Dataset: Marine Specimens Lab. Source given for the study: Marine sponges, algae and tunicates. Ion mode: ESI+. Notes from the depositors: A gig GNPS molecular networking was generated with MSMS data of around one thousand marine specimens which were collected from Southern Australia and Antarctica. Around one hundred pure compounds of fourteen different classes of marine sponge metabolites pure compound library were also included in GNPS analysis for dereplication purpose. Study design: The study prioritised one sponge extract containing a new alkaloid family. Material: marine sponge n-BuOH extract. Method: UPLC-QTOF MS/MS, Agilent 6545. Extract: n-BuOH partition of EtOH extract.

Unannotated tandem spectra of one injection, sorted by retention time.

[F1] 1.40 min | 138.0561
53.9944 100
66.9995 84
64.9961 68
55.0137 62
110.0109 56
67.0097 50
51.9900 49
82.0205 45
91.0063 42
55.9728 41
67.9698 40
62.9398 39
65.9905 35
60.9465 32
78.9960 29
103.9881 27
77.9910 20
92.0024 18
81.0105 18
105.9160 18
68.9581 11
72.8923 11
111.9699 10
111.0120 9
68.0079 9
109.0020 8
61.9711 5
52.9650 4

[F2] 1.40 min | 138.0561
53.9943 100
60.9445 64
50.9831 34
82.0179 34
54.9901 26
52.9981 25
80.0055 25
66.9788 24
64.9967 23
66.9965 22
53.9564 22
56.0158 18
55.0156 18
76.9903 16
78.9963 15
66.0011 14
67.9689 12
94.0126 6
93.0160 5
76.9204 4

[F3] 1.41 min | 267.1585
56.0187 100
72.0366 100
64.9965 85
79.0063 66
155.0317 53
81.0230 52
91.0095 44
130.0079 42
129.0155 39
142.0244 34
95.0131 32
195.0346 30
198.0380 28
107.9933 28
192.0089 28
211.9314 27
136.0585 23
139.0396 23
130.8808 21
170.0435 21
232.1167 21
194.8318 21
120.0272 20
161.0140 20
157.0267 19
84.9955 18
93.0228 16
247.0854 13

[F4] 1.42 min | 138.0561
92.0030 100
66.0064 75
60.9445 74
93.0130 58
62.9803 57
95.0135 53
55.0139 51
51.9908 49
67.0110 44
78.9989 42
64.9968 42
77.9903 40
94.0135 38
81.9822 34
57.9470 34
53.9953 32
110.0193 28
52.9986 25
62.9390 24
98.9639 23
81.8906 22
55.8942 20
51.9828 20
74.9683 20
94.9815 17
66.9771 13

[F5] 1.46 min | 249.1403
208.0957 100
207.0857 91
180.0770 67
221.0998 49
206.0784 32
233.1018 30
167.0695 25
234.1073 23
117.0524 23
209.0982 23
181.0789 21
205.0720 20
190.0621 17
179.0514 16
91.0495 16
168.0695 16
114.0394 14
142.0473 14
219.0835 12
193.0760 12
191.0680 10
65.0355 9
156.0776 9
194.0767 8
179.0637 8
192.0609 8
131.0553 7
85.9622 7

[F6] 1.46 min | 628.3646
202.0604 100
204.0543 15
141.0429 11
203.0637 9
107.0811 8
128.0339 8
133.0968 7
185.0301 6
175.1453 6
125.0957 5
59.0473 5
157.0831 5
119.0826 5
77.0351 4
191.1350 4
156.0560 3
257.1377 3
226.0991 3
109.0949 3
199.1453 3
610.3788 3
85.0605 3

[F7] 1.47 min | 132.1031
58.0548 100
77.0264 29
65.0282 25
91.0444 18
51.0120 12
79.0446 9
59.0640 7
60.0706 6
63.9845 5
117.0594 4
118.0522 4
130.0507 4
80.0388 3
76.9266 3
66.0360 3

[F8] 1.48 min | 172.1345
70.0589 100
69.0628 93
91.0493 68
56.0419 65
77.0316 52
89.0303 39
55.0507 35
58.0588 29
128.0539 27
82.9308 27
67.0474 25
51.0170 21
53.0315 18
92.0487 16
129.0597 15
71.0521 14
82.0577 14
60.0386 12
144.0817 11
52.9437 11
72.0644 9
65.0352 9
60.0725 8
79.0474 7
104.0585 6
67.0351 5
68.0389 4
87.9969 4

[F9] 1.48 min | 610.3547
202.0560 100
203.0586 12
141.0404 11
128.0328 8
149.1243 8
185.0295 8
127.0246 5
204.0518 5
592.3369 4
105.0614 4
181.1170 4
156.0504 4
149.0912 4
125.0843 4
70.0573 3
219.1222 3

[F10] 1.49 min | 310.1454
107.0419 100
282.1047 91
254.0730 67
236.0641 52
283.1068 46
209.0734 41
253.0629 16
255.0772 15
108.0469 15
161.0372 15
70.0567 13
93.0614 12
91.0468 12
172.1263 10
226.0788 10
236.0962 9
77.0292 9
237.0704 8
153.0650 8
133.0709 8
81.0626 8
129.0671 8
69.0675 8
127.0269 7
191.0694 7
82.0547 7
187.0804 7
117.0441 7

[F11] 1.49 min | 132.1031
58.0249 100
76.9939 20
91.0063 19
59.0266 13
92.0102 10
50.9865 7
64.9951 6
117.0102 5
63.9530 5
93.0202 4
56.9008 4

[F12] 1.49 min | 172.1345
70.0216 100
91.0073 81
56.0094 60
58.0243 51
69.0273 45
130.9934 35
103.0067 34
106.9971 31
57.0135 30
145.0274 29
143.0223 28
64.9986 24
68.0083 24
117.0045 21
89.9986 21
116.0074 19
53.9927 19
83.0243 16
130.0205 16
71.0181 15
52.9098 15
60.0384 15
59.0259 14
118.0197 14
128.0097 14
142.0202 12
131.0080 10
129.0207 10

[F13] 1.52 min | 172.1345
56.0096 100
57.0118 81
58.0254 50
70.0216 39
74.9784 34
86.0121 34
91.0062 32
144.9830 30
76.9967 29
71.0150 25
127.0050 25
68.9365 25
59.0337 21
96.0355 19
55.8936 18
144.0390 18
117.9979 18
68.0060 16
60.0374 16
84.9791 15
72.0355 14
157.0273 14
88.9923 14
132.0150 13
64.9992 12
82.0220 12
50.9834 12
128.0128 10

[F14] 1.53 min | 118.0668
64.9962 100
91.0063 70
88.9919 32
89.9995 27
92.0099 16
66.0002 8
62.9807 8
58.0224 7
51.9886 6
77.9889 5
66.9863 4
76.9931 4

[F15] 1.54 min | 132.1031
58.0238 100
76.9930 42
64.9940 24
91.0057 20
50.9825 12
52.9745 8
117.0178 8
56.0119 7
53.8979 6
56.9897 6
67.0087 5
54.9766 4
74.9770 4
88.9919 4
115.0067 4
55.8931 4
60.9671 4
59.0346 3
90.0021 3

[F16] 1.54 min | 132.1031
58.0240 100
76.9934 19
91.0060 13
79.0092 7
50.9819 7
59.0177 5
101.9980 5
106.0182 5
92.0098 5
52.9979 5
89.9960 4
59.0257 4
54.9752 4
56.9036 4
95.0264 3
60.9685 3
77.9972 3
117.0159 3
72.9813 3

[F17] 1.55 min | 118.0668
91.0084 100
64.9977 83
58.0260 54
50.9846 37
90.0007 30
76.9937 23
88.9946 17
62.9806 15
74.8770 13
66.9894 12
66.0002 9
93.9936 9
59.0307 8
78.0006 5
60.9634 3

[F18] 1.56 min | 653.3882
255.0787 100
70.0210 68
227.0833 62
256.0820 21
130.0354 18
86.0497 15
202.0080 14
368.1668 13
425.1930 12
228.0899 10
116.0184 7
229.0943 7
340.1661 5
272.1096 5
184.9838 4
397.1926 4
370.1616 4
257.0802 4
74.0184 4
243.0638 4
155.0267 4
230.1028 4
143.0671 4
71.0235 4
311.1274 4
230.0119 3
271.0996 3
127.9895 3

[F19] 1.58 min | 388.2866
112.0619 100
55.0142 50
138.0759 45
79.0092 40
83.0406 29
93.0218 25
110.0479 25
131.0348 23
190.1049 22
150.0734 21
124.0616 21
81.0243 20
70.0226 20
152.0219 18
119.0355 18
98.0497 16
109.0505 16
91.0075 16
121.0510 15
162.0762 15
67.0108 14
134.0527 14
95.0363 13
83.0522 13
133.0528 13
126.0251 13
143.0337 13
125.0679 12

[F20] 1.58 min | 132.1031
58.0243 100
76.9927 23
59.0307 19
50.9829 15
91.0070 13
64.9975 8
79.0086 8
55.0167 5
92.0088 5
103.0032 5
78.0006 5
55.0005 4
106.0222 4
80.9884 4
54.9785 4
88.9908 3

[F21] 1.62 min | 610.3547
202.0105 100
203.0141 11
140.9968 10
93.0219 7
126.9809 6
149.0796 4
204.0061 4
107.0337 4
156.0045 3
111.0300 3

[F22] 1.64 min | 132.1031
58.0243 100
76.9937 46
64.9959 29
91.0061 21
115.0037 9
79.0107 9
60.0418 8
119.0220 8
50.9842 7
130.0159 6
117.0182 6
52.9729 6
80.0144 5
51.9879 5
59.0326 5
103.0029 5
78.0026 4
55.0144 4
88.9883 3

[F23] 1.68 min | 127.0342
56.0083 100
58.9553 41
101.9979 26
59.9511 21
80.9998 20
72.9671 17
77.9875 17
70.0019 14
102.9995 14
52.9870 12
99.9724 12
62.9825 8
66.9854 8
70.9508 7
110.9527 7
55.8962 5
97.9979 4

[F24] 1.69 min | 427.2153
70.0209 100
321.0934 92
69.0237 88
351.1085 82
149.0453 78
86.0522 64
410.1519 53
164.0940 51
105.0197 46
332.7641 46
72.0375 45
305.1137 43
366.1333 39
207.0502 38
144.0291 37
181.0832 36
161.0798 35
411.2405 35
219.9899 34
176.0799 33
137.0399 32
138.0021 32
324.1036 32
170.9597 32
142.0662 31
81.9812 30
255.0287 30
171.0659 30

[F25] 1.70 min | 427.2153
409.1619 100
72.0089 85
140.0934 78
125.0183 60
128.9622 58
305.1111 57
351.1068 53
195.0701 52
134.0425 52
175.0578 51
410.1480 50
159.0627 49
310.0501 49
138.0291 49
83.9981 46
149.0828 46
175.0037 45
204.0572 43
55.0141 42
199.0858 42
112.0668 39
229.1021 39
279.0768 39
149.0510 39
128.0562 39
121.0510 39
56.9948 37
158.0392 37

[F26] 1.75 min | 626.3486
202.0105 100
126.9818 39
86.0508 14
140.9971 13
127.9877 10
203.0109 9
204.0106 9
149.0437 9
93.0231 9
157.0445 8
149.0815 8
201.0680 7
184.9826 6
111.0333 6
109.0519 6
576.2701 6
156.0039 6
215.9851 5
200.9977 5
110.0562 5
84.0327 5
55.0149 5
204.9554 5
104.0588 5
107.0361 4
270.1248 4
195.0447 4
215.0908 4

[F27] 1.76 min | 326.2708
55.0151 100
82.0202 93
67.0115 51
69.0267 40
57.0297 33
60.0030 20
79.0100 19
54.9780 19
94.0197 18
93.0222 17
97.0517 17
71.0422 15
66.9999 15
81.0264 13
83.0230 12
68.0092 11
119.0337 11
80.0027 11
95.0044 10
121.0139 9
111.0300 8
107.0371 8
91.0060 8
95.0242 8
70.0301 8
58.9946 7
117.0156 7
105.0179 7

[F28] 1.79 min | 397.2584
79.0078 100
55.0121 78
155.0344 59
105.0197 46
144.0286 45
275.1020 43
94.9970 42
134.0551 38
81.0226 36
58.0253 32
309.1461 30
120.0311 30
190.0098 29
125.0400 27
266.0586 27
252.0687 26
353.1630 26
149.0047 25
207.0455 23
119.0310 23
293.1538 21
283.0769 20
162.0706 19
271.0967 17
310.1555 14
369.9260 11
141.0355 11
132.9891 9

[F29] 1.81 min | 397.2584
55.0136 100
105.0188 85
132.0291 81
108.0327 77
74.0161 70
57.0290 67
93.0257 64
124.0247 63
81.0223 58
292.1720 50
83.0393 48
95.9673 43
69.0264 43
142.9746 42
67.0116 41
214.1010 39
154.0366 39
70.0217 38
71.9969 37
58.0227 35
97.0135 34
133.0545 34
94.0169 33
130.0088 33
79.0077 32
176.0704 32
100.0243 31
178.0291 30

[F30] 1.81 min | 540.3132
202.0098 100
172.0790 46
127.9898 19
116.0208 18
69.0248 17
203.0142 15
118.0345 11
140.9975 11
119.0352 8
107.0387 8
184.9849 7
147.0593 7
173.9946 7
95.0392 6
159.0639 6
156.0065 6
121.0488 6
93.0232 6
126.9821 6
145.0332 6
109.0548 6
251.1465 6
523.2910 5
132.0155 5
221.1117 5
163.0526 5
188.0944 5
331.1451 5

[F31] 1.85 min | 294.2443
67.0108 100
81.0239 73
55.0128 55
93.0228 46
95.0393 36
80.9992 35
109.0523 32
98.0500 23
110.0478 21
54.9773 20
69.9870 19
91.0082 18
69.0256 17
72.8908 16
85.0182 16
227.0393 15
79.0108 14
85.9232 13
119.0340 12
135.0667 12
105.0202 12
184.0425 12
57.0291 12
68.0053 11
248.0485 11
65.9982 11
139.9966 11
56.0086 11

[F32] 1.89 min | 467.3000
405.2494 100
449.2340 93
406.2538 75
393.2131 71
67.0107 66
394.2064 52
95.0348 42
169.0776 41
121.0551 41
79.0083 39
70.0200 39
81.9813 37
160.0568 36
123.0273 36
93.0232 36
109.0484 32
450.2386 32
122.0237 32
321.1565 31
450.2691 31
126.9816 30
388.2377 30
237.1149 30
195.0147 29
109.0134 29
146.0059 29
133.0496 28
144.0154 28

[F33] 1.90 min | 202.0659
68.0071 100
126.9809 71
95.0153 68
80.9996 42
127.9892 41
85.9591 29
91.0069 28
83.0176 26
112.9668 24
92.9974 24
55.0127 21
99.9716 20
70.9509 15
81.0139 14
67.0015 14
140.9977 14
76.9937 13
127.0801 13
86.9657 12
105.0182 12
92.0112 12
82.0092 12
118.0129 11
72.9667 11
70.0191 10
119.0321 10
97.0312 10
108.0168 9

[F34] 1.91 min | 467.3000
405.2521 100
406.2564 96
449.2326 84
157.0328 67
57.0276 59
69.0274 58
277.1158 56
124.0035 50
427.2756 46
173.9854 46
111.0484 44
73.9823 44
126.9785 44
231.0661 44
180.9781 42
98.0530 40
152.0004 40
70.0248 38
118.0311 38
451.2547 38
55.0137 37
84.9667 37
396.1644 37
119.0324 36
94.0199 36
136.9841 36
241.0938 35
121.0555 35

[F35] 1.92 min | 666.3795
202.0105 100
203.0115 15
274.0302 10
140.9962 7
184.9839 5
260.0149 5
204.0064 4
127.9878 3
275.0354 3

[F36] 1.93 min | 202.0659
68.0060 100
126.9809 74
85.9595 45
95.0140 42
83.0153 39
56.0090 36
99.9719 32
127.9889 32
96.0222 28
93.0233 23
82.0082 19
53.9951 18
76.9930 17
70.0193 17
112.9665 16
91.0079 16
55.0119 16
119.0136 15
97.9597 14
80.9987 14
117.0222 13
81.0235 13
141.0163 13
119.0357 13
94.0021 13
79.0095 12
118.0196 12
86.9496 12

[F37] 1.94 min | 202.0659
126.9808 100
69.0131 55
68.0057 55
127.9876 44
67.0108 41
82.0060 38
53.9929 29
96.0215 27
128.9939 24
97.9578 22
70.0224 21
69.0000 19
117.0186 16
105.0170 16
99.9710 16
94.9775 16
112.9665 16
83.0142 15
115.0037 14
64.9939 13
107.0160 12
93.0110 12
91.0069 12
157.9883 12
59.9470 11
70.9529 10
92.9960 9
79.0090 9

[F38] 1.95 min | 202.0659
126.9833 100
68.0079 61
82.0077 54
56.0097 47
91.0079 44
127.9890 34
112.9695 27
85.9620 25
80.9989 24
96.0223 21
129.9844 21
99.9716 18
68.9879 16
77.9991 15
115.0043 15
72.9654 14
65.9903 13
70.0227 13
80.0169 12
131.0302 12
83.0168 11
138.9799 11
97.9568 11
81.0087 10
95.0165 10
94.0059 9
55.0123 9
92.0089 9

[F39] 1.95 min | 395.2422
109.0516 100
133.0469 89
305.1277 88
307.1363 80
93.0231 72
194.0619 66
55.0152 56
68.0142 54
177.0849 51
197.0748 47
166.9782 46
179.0488 45
208.0424 44
125.0424 44
127.9341 43
96.0067 43
95.0399 42
234.0286 42
206.0579 41
112.0233 41
132.9985 41
69.0258 40
81.0248 40
181.0414 39
79.0096 38
107.0354 36
165.0416 36
137.0447 35

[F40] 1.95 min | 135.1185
76.9943 100
91.0086 45
64.9969 42
50.9837 31
79.0089 23
52.9988 16
55.0131 15
78.0028 14
66.0022 10
105.0223 9
93.0080 8
103.0048 8
77.9884 7
104.0099 7
92.0107 7
64.9688 6
93.0232 5
117.0074 5
81.9948 4
64.0020 4
66.9954 4
55.8941 3

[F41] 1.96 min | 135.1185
76.9944 100
91.0087 91
50.9831 64
55.0139 56
64.9970 54
79.0108 44
103.0036 24
62.9821 20
67.0146 19
105.0208 15
80.0154 15
49.9758 14
91.9998 12
52.9980 12
94.0153 12
66.9975 11
77.9891 11
91.9751 10
78.9947 8
51.9874 7
92.0140 5
117.0223 4
55.9187 4

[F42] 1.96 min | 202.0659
56.0089 100
68.0064 55
126.9821 49
99.9724 41
82.0064 37
112.9686 32
95.0117 30
127.9885 30
97.9574 27
81.0016 22
93.0209 21
96.0189 20
67.0098 19
66.9974 19
70.9504 17
55.0005 17
53.9956 17
79.0070 16
69.0134 15
85.9577 14
91.0063 14
128.0094 14
64.9937 14
128.9777 14
119.0330 13
76.9922 13
68.9354 12
84.0201 12

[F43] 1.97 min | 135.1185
76.9940 100
91.0070 79
50.9837 44
64.9955 35
79.0074 24
77.9997 19
105.0206 12
62.9824 12
121.0110 9
67.0109 9
53.0002 8
93.0098 7
102.0014 7
103.0065 7
55.8926 6
91.9755 5
55.0133 5
80.0109 4
115.0067 4
49.9757 4
92.0088 4

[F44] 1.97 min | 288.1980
95.0379 100
152.0179 46
81.0248 34
67.0113 33
106.0161 22
134.0088 13
107.0233 11
57.0298 10
96.0413 9
153.0182 7
55.0142 7
79.0083 5
108.0295 5
82.0296 5
137.0794 4
109.0542 3
69.0267 3

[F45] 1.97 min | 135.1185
91.0073 100
76.9933 99
64.9953 90
79.0077 29
50.9830 18
55.0153 17
77.9980 17
114.9996 16
105.0225 16
62.9795 15
65.9999 14
67.0003 14
80.0028 13
104.0084 11
52.9976 8
117.0152 6
54.9769 6
92.0150 5
61.9722 5
91.9749 5
103.0040 5
52.0598 3

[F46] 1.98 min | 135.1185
76.9947 100
55.0152 67
91.0091 63
64.9978 55
50.9849 44
79.0091 31
52.9980 25
65.9990 25
105.0223 23
67.0106 18
78.9976 14
106.0206 12
54.9869 11
92.0127 10
93.0107 8
77.9925 7
52.9732 6
75.9873 5
55.9717 5
80.0179 4
56.9255 4

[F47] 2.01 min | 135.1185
76.9932 100
64.9956 74
91.0064 72
52.9989 42
50.9825 34
65.9993 27
79.0083 22
55.0147 17
104.0087 16
105.0177 12
78.0002 11
80.0063 10
65.0353 9
94.0151 8
92.0000 7
109.9850 7
103.0096 5
55.8929 4

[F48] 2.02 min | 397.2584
57.0297 100
140.0172 99
179.0389 88
69.0243 81
54.9775 80
108.0337 76
154.0393 71
96.0217 70
68.9899 69
93.0260 68
55.0128 63
164.0906 62
249.2926 52
149.0826 52
127.9146 51
164.9816 49
289.0602 48
339.1774 47
80.0120 46
219.0182 45
107.0115 45
310.1456 44
107.0355 42
259.1677 41
85.0154 41
381.1756 39
95.0403 39
123.0340 38

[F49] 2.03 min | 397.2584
134.0421 100
108.0307 89
55.0147 68
83.0426 66
68.0081 62
109.0346 61
93.0222 55
84.0059 55
67.0099 51
127.9782 47
309.1511 45
380.2146 43
136.9922 39
95.0199 37
97.0146 36
81.0240 35
86.0482 34
120.0276 33
119.0367 33
136.0184 33
109.0496 32
352.0903 31
260.0741 30
71.0123 30
70.0213 28
174.0587 28
208.0877 25
105.0202 23

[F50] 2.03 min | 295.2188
91.0069 100
117.0190 23
134.0446 22
70.0220 22
115.0051 14
100.0265 9
55.0145 8
111.0432 7
86.9455 6
99.0417 5
120.9726 5
58.0234 5
69.0254 4
124.0494 4
119.0199 4
119.0331 4
162.0771 3
92.0082 3
137.0048 3

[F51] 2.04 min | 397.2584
95.0355 100
309.1525 75
179.0416 71
68.0143 64
106.9982 52
67.0114 50
265.0063 50
118.9534 47
53.9926 46
195.0649 44
95.0111 44
71.0420 40
86.0489 39
136.9721 37
92.0019 36
93.0288 36
97.0534 35
85.0338 34
59.0319 32
50.9834 28
76.9960 28
121.0120 28
158.0428 28
80.9935 26
140.9997 25
71.0054 24
131.0353 23
164.0573 23
